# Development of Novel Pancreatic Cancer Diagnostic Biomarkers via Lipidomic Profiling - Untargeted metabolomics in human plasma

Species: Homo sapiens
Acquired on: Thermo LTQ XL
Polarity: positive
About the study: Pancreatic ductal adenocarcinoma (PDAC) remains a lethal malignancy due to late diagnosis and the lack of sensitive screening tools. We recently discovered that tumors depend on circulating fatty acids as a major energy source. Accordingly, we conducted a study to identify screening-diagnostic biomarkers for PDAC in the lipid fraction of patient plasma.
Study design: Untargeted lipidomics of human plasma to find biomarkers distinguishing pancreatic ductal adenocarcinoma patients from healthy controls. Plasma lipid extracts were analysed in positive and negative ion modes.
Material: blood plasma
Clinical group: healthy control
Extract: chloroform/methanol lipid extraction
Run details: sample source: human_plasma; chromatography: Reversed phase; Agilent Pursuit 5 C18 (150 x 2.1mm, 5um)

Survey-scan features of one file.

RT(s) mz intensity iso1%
338 400.340 6.0e5 -
338 396.418 5.4e5 -
338 281.171 7.5e5 -
340 531.405 5.9e5 -
341 104.114 3.6e5 -
344 675.541 1.5e6 36
344 195.035 3.4e5 -
346 242.283 4.4e6 17
350 701.556 1.3e6 41
350 312.325 3.6e5 -
352 442.352 1.5e6 25
355 259.281 5.4e6 7
356 209.051 4.2e5 -
356 195.035 2.9e5 -
357 258.278 3.1e7 -
357 426.356 5.5e5 -
357 149.022 4.4e5 -
357 429.370 3.5e5 -
357 205.085 3.1e5 -
361 689.557 5.3e5 -
362 157.083 3.2e5 -
368 780.551 6.6e5 -
370 781.554 2.8e5 -
372 185.092 2.9e5 -
372 260.192 2.4e5 -
372 143.045 2.4e5 -
372 157.083 2.3e5 -
375 680.477 2.1e5 -
376 663.451 1.2e6 46
377 703.571 3.6e6 40
380 259.271 5.0e5 -
380 807.569 3.0e5 -
383 806.565 5.7e5 -
387 259.281 7.0e5 -
387 732.550 2.2e5 -
387 729.587 1.7e5 -
387 199.168 1.1e5 -
391 782.567 8.6e5 47
391 379.352 1.7e6 23
396 758.566 1.2e6 46
398 760.573 1.4e5 -
403 83.046 2.0e5 -
404 259.281 6.6e5 -
404 209.051 2.7e5 -
404 195.035 1.7e5 -
405 185.092 2.9e5 -
405 143.045 2.4e5 -
405 157.083 1.9e5 -
405 199.168 1.5e5 -
412 281.171 3.0e5 -
412 429.370 6.7e5 -
413 452.480 6.1e5 -
414 784.581 1.4e6 45
414 810.598 4.1e5 -
414 792.586 3.6e5 -
416 742.570 1.0e6 48
416 259.260 3.7e5 -
416 369.349 4.6e6 29
418 768.587 2.0e6 48
418 772.582 3.7e5 -
419 61.064 3.7e6 -
419 794.602 5.7e5 -
419 731.603 4.0e5 -
419 279.158 1.2e6 -
419 149.022 2.8e5 -
420 301.139 7.5e5 -
420 281.171 4.8e5 -
421 143.045 2.0e5 -
424 834.598 2.4e5 -
428 760.583 1.2e6 44
436 810.596 5.5e5 47
437 149.022 1.4e5 -
444 786.598 6.5e5 51
448 143.045 3.8e5 -
448 115.014 2.2e5 -
450 83.046 4.1e5 -
452 301.140 1.1e6 -
452 272.294 9.4e5 -
454 205.085 2.7e5 -
458 812.613 3.4e5 -
461 104.114 2.6e5 -
465 480.512 3.0e6 33
466 135.101 4.6e5 -
466 258.278 3.1e6 18
466 195.035 2.8e5 -
470 279.158 1.9e6 17
470 157.083 4.5e5 -
470 205.085 3.8e5 -
470 391.283 3.4e5 -
471 149.023 5.5e5 -
474 259.189 2.2e6 -
476 759.634 4.0e5 -
478 115.014 2.7e5 -
479 157.078 3.5e5 -
480 143.045 5.1e5 -
482 788.614 3.1e5 -
489 100.998 1.6e5 -
491 811.666 4.5e5 -
498 279.158 2.0e6 17
498 260.192 3.7e5 -
500 149.022 4.5e5 -
501 259.281 4.7e5 -
501 205.085 4.2e5 -
501 391.282 3.6e5 -
505 270.314 5.5e6 20
517 286.309 2.6e7 -
517 288.316 4.3e5 -
519 287.312 5.0e6 -
524 508.543 5.7e6 37
531 122.125 4.3e5 -
534 258.278 3.5e6 19
535 301.140 2.3e6 -
535 281.171 1.3e6 -
535 185.092 9.5e5 -
535 157.083 6.5e5 -
535 83.046 5.5e5 -
535 143.045 6.8e5 -
536 302.143 4.0e5 -
536 115.014 3.7e5 -
546 463.445 5.3e6 26
546 813.682 5.5e5 -
548 814.684 2.8e5 -
560 135.101 3.4e5 -
564 369.350 4.3e5 -
570 287.312 2.3e6 -
588 149.022 4.6e5 -
605 149.022 4.0e5 -
607 536.574 2.9e6 39
607 157.082 8.3e5 -
608 259.281 9.9e5 -
613 258.278 5.8e6 -
613 149.022 4.6e5 -
628 100.998 3.3e5 -
642 259.281 8.4e5 -
645 259.270 9.3e5 -
647 259.281 8.3e5 -
657 309.202 3.8e5 -
672 413.265 3.4e5 -
674 309.202 3.8e5 -
678 205.085 3.8e5 -
689 369.349 7.6e5 -
699 209.051 9.0e5 -
699 122.125 4.3e5 -
699 391.282 4.1e5 -
707 309.202 3.8e5 -
708 226.950 4.7e5 -
714 158.963 3.3e5 -
714 413.265 3.1e5 -
717 135.101 3.7e5 -
725 522.558 4.6e5 -
732 205.085 3.9e5 -
745 122.125 3.8e5 -
749 157.061 3.5e5 -
750 135.101 3.3e5 -
766 369.349 1.0e6 -
767 687.566 3.8e5 -
767 367.334 1.6e6 30
767 157.061 4.2e5 -
770 122.125 4.3e5 -
774 205.085 3.4e5 -
786 391.282 4.4e5 -
792 157.083 9.8e5 -
794 157.081 1.0e6 -
800 171.098 3.3e5 -
804 90.976 4.3e5 -
804 205.085 3.9e5 -
811 533.524 2.0e6 32
825 157.061 4.4e5 -
826 90.976 3.3e5 -
859 157.061 3.9e5 -
863 122.125 4.1e5 -
872 157.067 3.7e5 -
876 279.158 2.2e6 -
876 438.501 4.7e5 -
876 391.282 4.5e5 -
876 205.085 4.5e5 -
881 157.061 3.7e5 -
900 122.125 3.9e5 -
903 149.022 5.3e5 -
905 122.125 3.5e5 -
906 90.976 4.4e5 -
917 157.061 4.5e5 -
940 90.976 4.2e5 -
944 309.202 5.1e5 -
953 205.085 4.2e5 -
973 122.125 4.0e5 -
974 301.140 4.9e6 -
974 90.976 5.3e5 -
974 157.061 4.9e5 -
981 122.125 3.4e5 -
989 171.098 3.2e5 -
999 185.092 1.7e6 -
999 302.143 8.5e5 -
999 171.098 3.9e5 -
1005 143.045 1.2e6 -
1010 90.976 4.3e5 -
1014 391.282 4.0e5 -
1014 122.125 3.5e5 -
1021 100.998 4.7e5 -
1021 413.264 5.3e5 -
